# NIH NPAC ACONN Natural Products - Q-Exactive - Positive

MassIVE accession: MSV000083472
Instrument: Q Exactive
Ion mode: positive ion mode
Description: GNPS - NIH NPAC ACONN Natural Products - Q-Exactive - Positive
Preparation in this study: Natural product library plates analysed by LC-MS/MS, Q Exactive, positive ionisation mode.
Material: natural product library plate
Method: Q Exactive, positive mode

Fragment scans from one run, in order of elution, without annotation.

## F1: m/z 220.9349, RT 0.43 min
# >20%
90.9767,101.0032,161.0023
# 5-20%
205.9822
# <5%
61.0111,79.0213,159.0068

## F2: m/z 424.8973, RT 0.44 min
# >20%
90.9767,220.9350,288.9216
# 5-20%
80.9478,117.9716,131.1633,225.8027,280.3213,374.7847,404.4495

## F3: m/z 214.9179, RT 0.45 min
# >20%
154.9777,172.9884
# <5%
101.0032,136.9669,139.9542,157.9649,177.9935,196.0042

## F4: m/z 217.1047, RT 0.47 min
# >20%
156.9749,157.0108,174.9854,217.1047
# 5-20%
154.9777,172.9884
# <5%
61.0111,80.9480,138.9637,139.0000,141.9514,144.0802,159.9621,173.9890,179.9909,198.0012

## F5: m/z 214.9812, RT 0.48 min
# >20%
154.9777,172.9884
# 5-20%
214.9811
# <5%
58.9537,79.0214,84.9598,136.9666,139.9543,157.9649,172.9526,176.9381,177.9937,190.9625,196.0042

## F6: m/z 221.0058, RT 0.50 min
# >20%
161.0023,221.0057
# 5-20%
159.0065,160.9516,205.9821
# <5%
61.0110,63.0068,79.0214,90.9767,101.0031,142.9913,145.9785,179.0129,184.0181,202.9953

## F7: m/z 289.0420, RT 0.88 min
# >20%
211.0278,229.0385,247.0491
# 5-20%
56.9653,185.0485,193.0172,289.0417
# <5%
98.9754,116.9859,134.9788,134.9964,139.0388,151.0065,152.9895,167.0380,169.0168,203.0592,234.0431,252.0541,271.0310

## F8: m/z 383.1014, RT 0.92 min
# >20%
211.0280,229.0385,247.0492
# 5-20%
193.0173,383.1045
# <5%
98.9442,118.9011,165.2086,167.0378,185.0482,232.9792,341.8228,341.9355

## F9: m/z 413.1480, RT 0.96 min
# >20%
241.0753,259.0856,277.0956
# 5-20%
155.0382,159.0330,173.0484,282.1021,413.1427
# <5%
73.9870,141.0227,185.0488,197.0484,238.0981,284.8715,312.3704,395.1369

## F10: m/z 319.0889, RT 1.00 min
# >20%
259.0854
# 5-20%
56.9652,141.0222,155.0381,159.0326,173.0487,215.0586,241.0750,277.0961
# <5%
79.0215,100.9911,119.0014,153.0183,183.0330,185.0486,197.0486,201.0429,215.0956,233.0690,257.0705,282.1013,319.0872

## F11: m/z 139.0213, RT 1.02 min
# >20%
69.0339,86.0037,107.0000,116.0053
# 5-20%
56.9653,61.0111,76.9985,88.0001,95.0089,97.0077,108.9960,118.0017,125.0106
# <5%
69.0703,79.0212,83.0494,93.0701,97.0650,97.9946,109.0150,111.0441,120.0015

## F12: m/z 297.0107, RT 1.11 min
# >20%
193.0173,211.0279,237.0070,255.0178
# 5-20%
56.9652,152.9892,163.0071,179.0019,181.0170,197.0121,229.0389,271.0315,273.0286,297.0104
# <5%
134.9783,180.9838,199.0278,215.0238,227.0591,234.0438,236.9849,260.0222

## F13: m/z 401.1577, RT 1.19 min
# >20%
255.0173,401.1572
# 5-20%
72.1008,150.1393,193.0182,204.0754,211.0278,237.0066,336.7416,353.3332

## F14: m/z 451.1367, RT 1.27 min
# >20%
311.0682,343.0938,451.1327
# 5-20%
180.9140,289.0842,328.1140,361.1037
# <5%
55.0385

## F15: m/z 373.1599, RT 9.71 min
# >20%
62.9822,301.1751,329.1702,373.1599
# 5-20%
341.0778
# <5%
58.9205,69.0703,90.0886,137.0190,212.0998,270.2694

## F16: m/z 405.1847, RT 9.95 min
# >20%
199.0156,205.0085
# 5-20%
62.9821,213.0316,319.1095,387.1741,405.1848
# <5%
56.9702,88.8836,133.1005,145.1001,306.9959,340.0414

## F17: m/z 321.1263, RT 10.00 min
# >20%
191.0378,205.0539,209.0490

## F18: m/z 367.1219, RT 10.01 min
# >20%
84.9598,191.0379,205.0537,209.0486,219.0330,233.0490,321.1163
# 5-20%
102.9704,120.9809,223.0647,237.0436,251.0606
# <5%
54.0777,56.9654,67.0857,132.9661,135.8689,153.0310,173.0276,233.0269,367.1214

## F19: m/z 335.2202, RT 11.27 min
# >20%
153.0889,335.2191
# 5-20%
205.1195
# <5%
80.0872

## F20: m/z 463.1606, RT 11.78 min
# >20%
445.1442,463.1567
# 5-20%
66.9936,97.9548,272.9855,311.0336,379.0984,402.7544,427.1338
# <5%
60.9809,110.9244

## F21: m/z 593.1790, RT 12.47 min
# >20%
293.0786,323.0897
# 5-20%
175.8428,262.9062,292.1249,327.2191,462.8217,555.6893,593.1766

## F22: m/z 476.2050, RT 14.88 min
# >20%
372.1236,404.1452,444.1764,476.2043
# 5-20%
65.9613,154.0495,316.0590,360.0853,374.0967,386.1340,388.1165,412.1483,429.1538,461.1808

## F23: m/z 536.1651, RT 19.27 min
# >20%
167.0555,281.0513,299.0621
# 5-20%
59.9635,73.0470,91.0574,149.0453,212.7538,225.0441,239.0961,344.9752,359.0308,412.3116,415.0415

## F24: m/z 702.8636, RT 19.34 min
# >20%
90.9766,158.9642,226.9518
# 5-20%
226.9746,362.9255
# <5%
67.9174,103.8826,197.2363,199.8939,488.0450,589.0683,689.4466

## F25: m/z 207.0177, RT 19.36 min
# >20%
115.9641,133.9746
# 5-20%
116.9718,165.9912,184.0015
# <5%
74.9376,84.9598,102.9562,138.9799,142.9754,156.9906,165.1136
